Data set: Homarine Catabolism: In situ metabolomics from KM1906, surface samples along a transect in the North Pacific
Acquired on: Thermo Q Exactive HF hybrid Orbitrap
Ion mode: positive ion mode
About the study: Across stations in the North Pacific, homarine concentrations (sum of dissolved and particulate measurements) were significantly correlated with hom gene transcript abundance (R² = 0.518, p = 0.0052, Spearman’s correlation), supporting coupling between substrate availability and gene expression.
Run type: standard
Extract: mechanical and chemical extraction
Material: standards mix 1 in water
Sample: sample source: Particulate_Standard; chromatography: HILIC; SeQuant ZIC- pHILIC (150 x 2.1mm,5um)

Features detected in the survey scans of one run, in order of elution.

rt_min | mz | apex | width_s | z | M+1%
6.36 | 97.040 | 5.8e4 | 24 | - | -
6.36 | 216.095 | 3.9e4 | 9 | - | -
6.36 | 369.429 | 2.7e4 | 45 | - | -
6.36 | 148.112 | 2.6e4 | 41 | - | -
6.36 | 187.144 | 2.1e4 | 17 | - | -
6.36 | 183.102 | 1.9e4 | 17 | - | -
6.36 | 275.175 | 1.9e4 | 12 | - | -
6.38 | 114.111 | 8.8e4 | 102 | - | -
6.38 | 162.014 | 6.1e4 | 32 | - | -
6.38 | 447.347 | 2.3e4 | 20 | - | -
6.38 | 139.076 | 1.9e4 | 20 | - | -
6.38 | 228.123 | 1.9e4 | 15 | - | -
6.39 | 60.058 | 2.8e4 | 6 | - | -
6.39 | 142.086 | 2.0e4 | 15 | - | -
6.39 | 102.055 | 1.9e4 | 12 | - | -
6.39 | 220.170 | 1.9e4 | 9 | - | -
6.41 | 394.353 | 2.4e4 | 10 | - | -
6.41 | 340.394 | 2.3e4 | 25 | - | -
6.41 | 193.159 | 2.1e4 | 9 | - | -
6.41 | 344.316 | 2.0e4 | 17 | - | -
6.42 | 169.122 | 2.5e4 | 84 | - | -
6.42 | 116.127 | 2.0e4 | 12 | - | -
6.42 | 140.986 | 1.9e4 | 20 | - | -
6.42 | 121.102 | 1.9e4 | 15 | - | -
6.44 | 211.108 | 3.7e4 | 49 | - | -
6.44 | 337.330 | 2.4e4 | 29 | - | -
6.44 | 143.107 | 2.0e4 | 11 | - | -
6.47 | 157.170 | 4.4e4 | 77 | - | -
6.47 | 60.058 | 3.4e4 | 5 | - | -
6.47 | 81.071 | 2.0e4 | 16 | - | -
6.49 | 222.970 | 2.1e4 | 23 | - | -
6.49 | 197.154 | 2.0e4 | 23 | - | -
6.49 | 336.311 | 1.9e4 | 6 | - | -
6.49 | 186.149 | 1.9e4 | 28 | - | -
6.50 | 230.175 | 3.8e4 | 75 | - | -
6.50 | 144.138 | 3.6e4 | 121 | - | -
6.50 | 284.295 | 3.4e4 | 74 | - | -
6.50 | 91.051 | 3.2e4 | 56 | - | -
6.50 | 165.139 | 2.1e4 | 11 | - | -
6.50 | 244.118 | 1.9e4 | 13 | - | -
6.50 | 139.112 | 1.9e4 | 16 | - | -
6.52 | 101.060 | 2.6e4 | 87 | - | -
6.52 | 153.077 | 2.3e4 | 39 | - | -
6.52 | 226.211 | 2.3e4 | 15 | - | -
6.52 | 138.092 | 2.2e4 | 18 | - | -
6.52 | 306.182 | 2.1e4 | 12 | - | -
6.52 | 150.092 | 2.1e4 | 9 | - | -
6.52 | 124.112 | 1.9e4 | 11 | - | -
6.53 | 210.080 | 3.4e4 | 22 | - | -
6.53 | 206.140 | 3.0e4 | 39 | - | -
6.53 | 235.081 | 2.7e4 | 30 | - | -
6.53 | 115.076 | 2.4e4 | 38 | - | -
6.53 | 90.056 | 2.1e4 | 14 | - | -
6.53 | 160.023 | 2.1e4 | 44 | - | -
6.53 | 211.097 | 2.1e4 | 10 | - | -
6.53 | 113.071 | 2.0e4 | 18 | - | -
6.53 | 158.137 | 1.9e4 | 8 | - | -
6.55 | 199.181 | 4.2e4 | 87 | - | -
6.55 | 176.066 | 3.8e4 | 19 | - | -
6.55 | 216.095 | 3.5e4 | 19 | - | -
6.55 | 250.051 | 3.0e4 | 48 | - | -
6.55 | 138.066 | 2.7e4 | 18 | - | -
6.55 | 302.306 | 2.5e4 | 29 | - | -
6.55 | 552.872 | 1.9e4 | 10 | - | -
6.55 | 231.251 | 1.9e4 | 17 | - | -
6.56 | 327.078 | 2.2e4 | 33 | - | -
6.56 | 72.045 | 2.0e4 | 18 | - | -
6.58 | 382.083 | 6.5e4 | 26 | - | -
6.58 | 109.076 | 2.5e4 | 40 | - | -
6.58 | 278.212 | 2.2e4 | 14 | - | -
6.58 | 140.011 | 2.0e4 | 8 | - | -
6.58 | 104.037 | 1.9e4 | 16 | - | -
6.59 | 315.301 | 6.3e4 | 106 | - | -
6.59 | 73.085 | 2.6e4 | 17 | - | -
6.59 | 313.996 | 2.5e4 | 21 | - | -
6.59 | 154.123 | 2.3e4 | 8 | - | -
6.59 | 200.201 | 2.2e4 | 11 | - | -
6.59 | 121.029 | 2.2e4 | 11 | - | -
6.59 | 128.071 | 2.1e4 | 7 | - | -
6.59 | 126.092 | 2.1e4 | 22 | - | -
6.59 | 131.163 | 2.0e4 | 16 | - | -
6.59 | 160.097 | 1.9e4 | 9 | - | -
6.59 | 124.040 | 1.9e4 | 7 | - | -
6.61 | 97.065 | 3.6e4 | 27 | - | -
6.61 | 188.128 | 3.6e4 | 70 | - | -
6.61 | 216.196 | 2.7e4 | 19 | - | -
6.61 | 277.119 | 2.6e4 | 28 | - | -
6.61 | 189.149 | 2.1e4 | 17 | - | -
6.63 | 105.074 | 9.0e4 | 55 | - | -
6.63 | 106.053 | 3.6e4 | 44 | - | -
6.63 | 482.406 | 3.4e4 | 32 | - | -
6.63 | 474.894 | 3.4e4 | 15 | - | -
6.63 | 246.243 | 3.3e4 | 6 | - | -
6.63 | 342.203 | 2.7e4 | 8 | - | -
6.63 | 318.301 | 2.1e4 | 6 | - | -
6.64 | 200.988 | 5.2e4 | 27 | - | -
6.64 | 100.040 | 4.0e4 | 35 | - | -
6.64 | 174.113 | 3.3e4 | 101 | - | -
6.64 | 193.095 | 3.0e4 | 34 | - | -
6.64 | 264.160 | 2.7e4 | 92 | - | -
